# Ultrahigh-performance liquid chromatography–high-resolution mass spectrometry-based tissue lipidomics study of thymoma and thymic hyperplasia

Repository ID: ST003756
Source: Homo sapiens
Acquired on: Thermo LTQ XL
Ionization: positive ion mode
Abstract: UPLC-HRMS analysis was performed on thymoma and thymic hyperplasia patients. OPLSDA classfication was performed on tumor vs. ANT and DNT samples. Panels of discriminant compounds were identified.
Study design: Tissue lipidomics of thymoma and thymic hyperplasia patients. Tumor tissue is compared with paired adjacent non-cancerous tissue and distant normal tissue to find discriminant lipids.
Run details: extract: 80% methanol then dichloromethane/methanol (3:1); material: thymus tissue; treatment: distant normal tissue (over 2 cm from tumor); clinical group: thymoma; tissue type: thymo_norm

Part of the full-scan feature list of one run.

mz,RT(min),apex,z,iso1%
172.115,1.11,5.3e3,-,-
141.113,1.11,4.9e3,-,-
182.165,1.11,4.3e3,-,-
584.472,1.13,5.6e4,1,23
689.862,1.13,2.8e4,2,45
542.721,1.13,1.6e4,-,-
542.220,1.13,1.4e4,-,-
600.400,1.13,7.8e3,-,-
157.133,1.13,7.1e3,-,-
808.570,1.13,6.8e3,-,-
151.096,1.13,5.8e3,-,-
744.583,1.13,5.3e3,-,-
146.165,1.13,4.4e3,-,-
558.354,1.15,6.6e4,1,24
270.316,1.15,5.0e4,1,13
130.158,1.15,2.8e4,-,-
116.143,1.15,1.8e4,-,-
689.360,1.15,1.8e4,-,-
527.209,1.15,6.2e3,2,80
637.465,1.15,5.9e3,-,-
554.461,1.15,5.2e3,-,-
256.175,1.15,5.1e3,-,-
328.295,1.15,4.7e3,-,-
646.269,1.15,4.3e3,-,-
223.148,1.15,4.3e3,-,-
283.018,1.15,4.2e3,-,-
540.446,1.16,5.0e4,1,29
436.341,1.16,3.1e4,1,16
412.389,1.16,2.4e4,-,-
399.368,1.16,2.1e4,-,-
367.331,1.16,2.0e4,-,-
580.236,1.16,1.8e4,2,82
137.045,1.16,7.8e3,-,-
510.434,1.16,6.0e3,-,-
704.365,1.16,5.3e3,-,-
529.313,1.16,5.2e3,-,-
354.311,1.18,5.4e4,1,15
1184.843,1.18,5.4e4,1,64
593.441,1.18,9.3e3,-,-
615.454,1.18,6.6e3,-,-
218.211,1.18,6.2e3,-,-
376.293,1.18,5.9e3,-,-
496.420,1.19,5.6e4,1,15
431.383,1.19,2.8e4,-,-
506.418,1.19,1.2e4,-,-
393.205,1.19,1.2e4,-,-
493.309,1.19,1.2e4,-,-
422.346,1.19,9.8e3,-,-
502.387,1.19,8.6e3,-,-
524.447,1.19,5.0e3,-,-
872.332,1.19,3.8e3,-,-
326.305,1.21,1.5e4,-,-
474.357,1.21,9.5e3,-,-
303.231,1.21,7.0e3,-,-
254.165,1.21,4.9e3,-,-
548.897,1.21,4.8e3,-,-
246.243,1.21,4.5e3,-,-
448.184,1.23,6.7e4,1,11
371.101,1.23,4.1e4,-,-
328.320,1.23,2.2e4,-,-
398.434,1.23,2.2e4,-,-
230.248,1.23,1.3e4,-,-
273.290,1.23,8.6e3,-,-
457.348,1.23,7.3e3,-,-
274.268,1.23,6.5e3,-,-
365.304,1.23,6.5e3,-,-
274.280,1.23,6.4e3,-,-
533.201,1.23,5.4e3,-,-
476.214,1.23,4.9e3,-,-
482.150,1.23,4.8e3,-,-
327.337,1.24,5.7e4,1,16
452.393,1.24,2.8e4,1,19
1057.719,1.24,2.3e4,1,49
1101.745,1.24,1.5e4,-,-
550.385,1.24,1.4e4,1,28
935.736,1.24,1.2e4,-,-
651.348,1.24,1.0e4,-,-
710.569,1.24,1.0e4,1,46
1073.693,1.24,9.6e3,-,-
1191.954,1.24,8.7e3,1,99
561.533,1.24,7.9e3,-,-
504.297,1.24,7.8e3,-,-
946.699,1.24,6.9e3,-,-
276.281,1.24,5.8e3,-,-
996.760,1.24,4.5e3,-,-
362.325,1.24,4.5e3,-,-
656.528,1.24,4.5e3,-,-
431.156,1.24,4.3e3,-,-
458.304,1.26,1.9e4,-,-
623.527,1.26,7.0e3,-,-
532.227,1.26,6.7e3,-,-
665.575,1.26,6.5e3,-,-
494.682,1.26,4.4e3,-,-
472.356,1.26,4.3e3,-,-
476.275,1.26,3.8e3,-,-
408.367,1.27,3.1e4,-,-
619.258,1.27,4.7e3,-,-
969.667,1.29,3.8e4,1,53
917.784,1.29,3.7e4,1,56
1013.692,1.29,2.4e4,1,45
